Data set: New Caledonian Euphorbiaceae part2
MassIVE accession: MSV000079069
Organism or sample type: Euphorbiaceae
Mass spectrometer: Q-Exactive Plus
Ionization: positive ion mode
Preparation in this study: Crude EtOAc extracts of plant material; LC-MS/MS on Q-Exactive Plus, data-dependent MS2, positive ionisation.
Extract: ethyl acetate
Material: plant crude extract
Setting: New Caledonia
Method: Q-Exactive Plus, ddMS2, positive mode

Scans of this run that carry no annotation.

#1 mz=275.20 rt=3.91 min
55.0549 [24];
67.0548 [23];
81.0704 [28];
91.0546 [41];
93.0702 [27];
105.0702 [87];
107.0859 [25];
119.0856 [78];
131.0854 [21];
133.1012 [100];
145.1010 [40];
147.1167 [80];
159.1169 [29];
275.2001 [96]

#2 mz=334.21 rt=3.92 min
111.0808 [13];
160.0882 [11];
163.0753 [12];
173.0958 [12];
188.1194 [23];
197.0961 [31];
212.1190 [9];
213.1267 [11];
214.1343 [13];
267.1741 [74];
268.1775 [30];
285.1846 [25];
300.2082 [100];
301.2114 [48]

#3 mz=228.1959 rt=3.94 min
55.0549 [23];
67.0548 [35];
69.0705 [23];
81.0703 [45];
83.0859 [40];
93.0702 [12];
95.0858 [100];
97.1014 [27];
109.1014 [59];
119.0855 [11];
123.1170 [9];
133.1009 [12];
142.9503 [13];
175.1482 [23]

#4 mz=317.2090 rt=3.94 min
61.0110 [8];
79.0219 [6];
95.0859 [6];
107.0857 [7];
121.1011 [7];
135.0801 [7];
135.1172 [9];
163.0753 [13];
176.0826 [7];
188.0376 [6];
255.1741 [7];
257.1279 [7];
294.9537 [7];
317.2086 [100]

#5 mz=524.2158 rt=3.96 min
61.0114 [3];
65.9483 [10];
65.9514 [4];
120.0456 [4];
162.0548 [100];
199.7917 [5];
242.2335 [4];
464.1937 [43];
465.1965 [6];
524.2115 [22]

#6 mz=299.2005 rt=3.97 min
147.0803 [98];
158.9960 [24];
159.0802 [42];
173.0960 [48];
185.0959 [26];
187.1115 [46];
197.0959 [29];
199.1116 [100];
201.1273 [35];
211.1115 [81];
213.1270 [66];
225.1272 [32];
281.1897 [33];
299.2000 [74]

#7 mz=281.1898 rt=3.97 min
95.0859 [32];
109.1013 [19];
161.0959 [15];
173.0959 [39];
185.0959 [15];
187.1118 [27];
197.0959 [39];
197.1321 [20];
199.1115 [38];
211.1115 [100];
225.1271 [86];
238.1349 [16];
239.1427 [54];
281.1896 [82]

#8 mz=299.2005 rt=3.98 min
98.9757 [41];
147.0804 [87];
158.9964 [66];
173.0960 [42];
187.1117 [46];
199.1117 [100];
200.1152 [27];
201.1275 [34];
211.1117 [69];
212.1152 [24];
213.1273 [55];
225.1272 [26];
255.1744 [25];
299.2010 [24]

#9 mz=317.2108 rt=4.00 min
63.9386 [21];
109.1014 [7];
119.0854 [6];
121.1010 [9];
123.1171 [3];
147.0803 [100];
148.0839 [6];
149.0960 [19];
161.0961 [11];
173.0961 [6];
187.1112 [6];
201.1268 [3];
215.1422 [3];
317.2081 [14]

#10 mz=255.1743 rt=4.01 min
57.0705 [13];
69.0706 [26];
72.0812 [21];
83.0859 [24];
91.0544 [8];
105.0339 [39];
117.0700 [22];
171.0802 [24];
176.9111 [16];
184.0878 [18];
185.0961 [28];
199.1114 [100];
213.1270 [36];
255.1741 [62]

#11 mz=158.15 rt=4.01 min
55.9351 [27];
78.9975 [20];
90.9480 [6];
97.0079 [28];
102.0916 [8];
106.9922 [100];
107.9507 [5];
117.9596 [11];
125.0026 [89];
128.9508 [33];
135.9453 [16];
146.9612 [8];
153.9557 [5];
158.1538 [17]

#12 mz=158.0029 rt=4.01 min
55.9351 [22];
74.9381 [5];
78.9975 [21];
90.9481 [5];
97.0079 [24];
102.0916 [7];
106.9922 [100];
107.9506 [5];
115.9643 [14];
117.9596 [11];
125.0026 [81];
128.9508 [29];
135.9453 [14];
146.9612 [6]

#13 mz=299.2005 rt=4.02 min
83.0860 [23];
147.0803 [94];
158.9964 [19];
173.0958 [50];
187.1114 [49];
197.0958 [23];
199.1116 [100];
201.1273 [43];
211.1116 [98];
213.1270 [61];
225.1272 [33];
239.1443 [19];
281.1900 [37];
299.2002 [24]

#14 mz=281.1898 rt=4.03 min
95.0859 [25];
109.1014 [18];
161.0959 [15];
173.0961 [40];
185.0958 [17];
187.1116 [23];
197.0961 [34];
197.1324 [18];
199.1118 [35];
211.1117 [100];
225.1272 [79];
238.1352 [16];
239.1427 [45];
281.1898 [72]

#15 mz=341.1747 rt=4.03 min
121.0650 [12];
131.0492 [10];
133.0648 [55];
136.0519 [10];
137.0597 [100];
146.0727 [6];
147.0804 [14];
151.0753 [95];
152.0789 [5];
163.0752 [18];
165.0910 [18];
177.0909 [75];
189.0907 [8];
326.1511 [18]

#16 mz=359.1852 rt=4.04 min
63.9804 [13];
121.0650 [19];
123.0444 [5];
133.0647 [17];
137.0597 [100];
138.0679 [16];
151.0754 [80];
152.0833 [43];
153.0867 [6];
163.0754 [5];
165.0906 [6];
177.0910 [23];
189.0909 [8];
203.1062 [7]

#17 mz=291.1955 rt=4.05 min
57.0343 [28];
67.0548 [29];
79.0547 [38];
81.0704 [45];
93.0704 [29];
105.0703 [31];
107.0858 [33];
109.0651 [44];
117.0701 [32];
119.0858 [49];
131.0856 [34];
135.0805 [100];
145.1012 [42];
147.0805 [41]

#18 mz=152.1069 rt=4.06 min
70.9424 [3];
91.0547 [100];
92.0580 [5];
105.0702 [4];
107.9601 [3];
111.9686 [7];
117.0701 [53];
118.0734 [3];
152.1069 [11]

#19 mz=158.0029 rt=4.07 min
55.9351 [21];
74.9380 [6];
78.9975 [20];
90.9481 [5];
97.0080 [23];
102.0917 [6];
106.9922 [100];
107.9507 [4];
115.9643 [15];
117.9597 [10];
125.0026 [79];
128.9508 [26];
135.9453 [13];
146.9613 [5]

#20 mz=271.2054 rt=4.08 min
81.0704 [35];
95.0858 [40];
105.0338 [52];
105.0700 [26];
107.0858 [42];
119.0859 [38];
121.1014 [26];
133.1011 [26];
145.1012 [39];
149.0959 [29];
157.1015 [38];
159.1167 [48];
213.1636 [74];
271.2061 [100]

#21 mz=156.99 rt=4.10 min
53.9398 [3];
72.9376 [3];
74.9380 [21];
78.9975 [19];
92.9484 [7];
97.0079 [31];
102.0916 [3];
106.9922 [99];
110.0715 [2];
113.9638 [2];
115.9642 [68];
125.0025 [100];
126.9555 [4];
133.9745 [12]

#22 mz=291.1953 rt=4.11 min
57.0342 [100];
67.0548 [51];
79.0547 [43];
81.0703 [50];
91.0546 [45];
105.0702 [46];
107.0857 [40];
109.0650 [43];
117.0700 [44];
119.0856 [63];
131.0855 [56];
135.0803 [69];
145.1012 [50];
147.0802 [49]

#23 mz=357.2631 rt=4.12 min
81.0705 [34];
95.0858 [100];
105.0701 [23];
107.0856 [35];
109.1014 [23];
119.0857 [25];
121.1012 [18];
133.1005 [24];
145.1010 [26];
147.1169 [22];
159.1167 [23];
175.1481 [19];
257.2251 [23];
275.2368 [18]

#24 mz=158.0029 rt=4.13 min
55.9351 [20];
74.9380 [6];
78.9975 [20];
90.9481 [5];
97.0079 [26];
102.0916 [5];
106.9922 [100];
107.9507 [4];
115.9642 [15];
117.9596 [10];
125.0026 [85];
128.9508 [27];
135.9452 [12];
146.9612 [6]

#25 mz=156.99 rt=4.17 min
53.9398 [3];
72.9377 [2];
74.9380 [21];
78.9975 [17];
92.9485 [7];
97.0079 [31];
102.0916 [3];
106.9922 [94];
110.0715 [2];
113.9639 [2];
115.9642 [70];
125.0025 [100];
126.9554 [4];
133.9746 [11]

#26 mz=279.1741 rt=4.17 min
149.0231 [41];
195.1167 [48];
211.1114 [100];
219.1163 [35];
221.0961 [29];
221.1317 [49];
223.1114 [92];
235.1476 [44];
236.1193 [21];
237.1269 [49];
237.1624 [20];
246.1399 [28];
261.1633 [81];
279.1737 [40]

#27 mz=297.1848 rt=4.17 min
67.0546 [9];
71.0860 [9];
81.0702 [9];
95.0858 [18];
107.0858 [9];
109.1013 [8];
119.0854 [7];
121.1015 [7];
211.1112 [100];
212.1144 [10];
227.1063 [24];
236.9844 [11];
261.1627 [10];
297.1840 [30]

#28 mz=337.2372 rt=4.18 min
57.0706 [100];
81.0703 [26];
85.0652 [92];
107.0858 [46];
121.1013 [29];
127.0754 [35];
149.1322 [28];
153.0908 [67];
159.0806 [28];
159.1165 [35];
161.0958 [26];
181.1219 [31];
201.1272 [56];
319.2265 [30]

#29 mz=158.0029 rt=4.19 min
55.9351 [21];
74.9380 [6];
78.9975 [20];
90.9480 [5];
97.0079 [26];
102.0917 [5];
106.9922 [100];
107.9508 [4];
115.9642 [17];
117.9596 [11];
125.0026 [89];
128.9508 [27];
135.9453 [12];
146.9612 [7]

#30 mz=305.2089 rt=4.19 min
54.9059 [3];
74.9890 [2];
82.1103 [2];
92.0572 [2];
93.0701 [3];
109.0655 [4];
109.1012 [4];
152.8160 [2];
186.1548 [2];
228.9284 [4];
246.9389 [3];
305.2080 [100]
